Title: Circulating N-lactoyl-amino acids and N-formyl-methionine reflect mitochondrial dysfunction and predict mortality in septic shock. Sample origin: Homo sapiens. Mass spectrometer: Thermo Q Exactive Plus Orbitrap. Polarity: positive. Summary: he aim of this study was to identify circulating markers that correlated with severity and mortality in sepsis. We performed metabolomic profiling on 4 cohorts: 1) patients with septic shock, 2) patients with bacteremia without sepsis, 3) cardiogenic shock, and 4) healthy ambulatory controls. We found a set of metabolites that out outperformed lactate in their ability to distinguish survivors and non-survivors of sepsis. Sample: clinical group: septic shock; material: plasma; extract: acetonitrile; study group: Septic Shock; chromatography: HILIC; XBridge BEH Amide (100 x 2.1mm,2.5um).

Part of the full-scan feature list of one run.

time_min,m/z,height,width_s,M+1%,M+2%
6.96,323.152,2.2e5,7,-,-
6.96,359.125,1.9e5,69,-,-
6.96,543.132,1.3e5,5,-,-
6.96,353.142,1.2e5,9,-,-
6.96,333.106,1.1e5,7,-,-
6.96,389.973,1.1e5,72,-,-
6.96,283.160,8.8e4,10,-,-
6.96,339.126,7.2e4,5,-,-
6.96,403.008,6.6e4,20,-,-
6.96,336.009,5.6e4,19,-,-
6.96,288.088,5.4e4,68,-,-
6.96,261.077,5.3e4,52,-,-
6.96,175.108,5.0e4,20,-,-
6.96,330.098,4.8e4,46,-,-
6.96,377.146,4.4e4,11,-,-
6.98,110.071,9.3e5,34,5,-
6.98,239.139,1.5e5,6,-,-
6.98,430.162,1.2e5,65,-,-
6.98,119.090,9.7e4,469,-,-
6.98,198.085,9.3e4,25,-,-
6.98,320.035,9.1e4,24,-,-
6.98,262.081,6.2e4,21,-,-
6.98,348.136,5.5e4,52,-,-
6.98,392.981,5.4e4,51,-,-
6.98,194.103,5.4e4,334,-,-
6.98,135.096,5.0e4,38,-,-
6.98,263.038,4.5e4,56,-,-
7.00,128.954,1.2e6,10,-,-
7.00,169.058,2.3e5,42,-,-
7.00,332.193,1.6e5,6,-,-
7.00,155.043,5.3e4,63,-,-
7.00,284.172,5.2e4,10,-,-
7.03,247.140,6.7e5,8,9,-
7.03,297.175,3.0e5,11,-,-
7.03,219.134,2.2e5,6,-,-
7.03,255.134,1.3e5,8,-,-
7.03,185.032,7.9e4,33,-,-
7.03,157.074,6.4e4,31,-,-
7.05,291.155,5.7e5,6,13,-
7.05,314.182,1.6e5,6,-,-
7.05,84.081,1.1e5,17,-,-
7.05,189.124,4.4e4,10,-,-
7.07,324.165,6.3e4,8,-,-
7.09,263.013,6.2e5,20,6,-
7.09,278.987,3.7e5,15,6,11
7.09,284.995,1.5e5,26,-,-
7.09,322.077,1.3e5,6,-,-
7.09,249.145,7.8e4,14,-,-
7.09,306.977,7.4e4,22,-,-
7.09,375.099,6.8e4,66,-,-
7.09,344.059,6.2e4,4,-,-
7.09,199.069,5.9e4,37,-,-
7.09,229.088,5.4e4,9,-,-
7.09,235.148,4.8e4,11,-,-
7.11,74.097,2.9e5,82,-,-
7.11,85.040,1.9e5,452,-,-
7.11,304.162,1.8e5,9,-,-
7.11,203.053,4.4e4,63,-,-
7.15,233.150,5.2e5,6,13,-
7.15,315.072,3.0e5,12,-,-
7.15,93.065,2.9e5,43,-,-
7.15,90.055,1.5e5,71,-,-
7.15,193.010,8.7e4,13,-,-
7.15,144.102,5.8e4,11,-,-
7.15,265.009,5.2e4,17,-,-
7.15,76.039,4.9e4,46,-,-
7.17,724.723,1.1e6,12,78,-
7.17,204.135,9.8e5,10,8,-
7.17,148.061,4.3e5,22,4,10
7.17,226.116,3.8e5,15,8,-
7.17,120.066,3.4e5,18,-,-
7.17,225.124,3.3e5,8,10,9
7.17,109.060,2.5e5,18,-,-
7.17,133.061,1.7e5,19,-,-
7.17,242.090,1.5e5,15,-,-
7.17,223.075,1.5e5,9,-,-
7.17,182.081,1.4e5,18,-,-
7.17,281.049,1.1e5,55,-,-
7.17,120.011,1.1e5,22,-,-
7.17,106.050,9.6e4,21,-,-
7.17,144.066,7.1e4,283,-,-
7.17,263.056,6.7e4,50,-,-
7.17,142.027,6.4e4,61,-,-
7.17,245.057,5.2e4,13,-,-
7.17,80.523,4.5e4,10,-,-
7.17,223.045,4.5e4,37,-,-
7.19,166.086,1.4e5,18,-,-
7.19,132.102,1.2e5,40,-,-
7.19,735.714,8.2e4,10,74,-
7.19,325.161,6.2e4,8,-,-
7.22,196.010,2.2e5,14,-,-
7.22,302.135,1.9e5,15,12,-
7.22,289.072,6.3e4,69,-,-
7.22,78.046,5.3e4,21,-,-
7.22,227.100,5.2e4,6,-,-
7.22,142.086,4.6e4,13,-,-
7.24,239.002,1.3e5,54,-,-
7.24,298.138,9.4e4,9,-,-
7.24,251.160,7.7e4,8,-,-
7.24,257.180,4.9e4,6,-,-
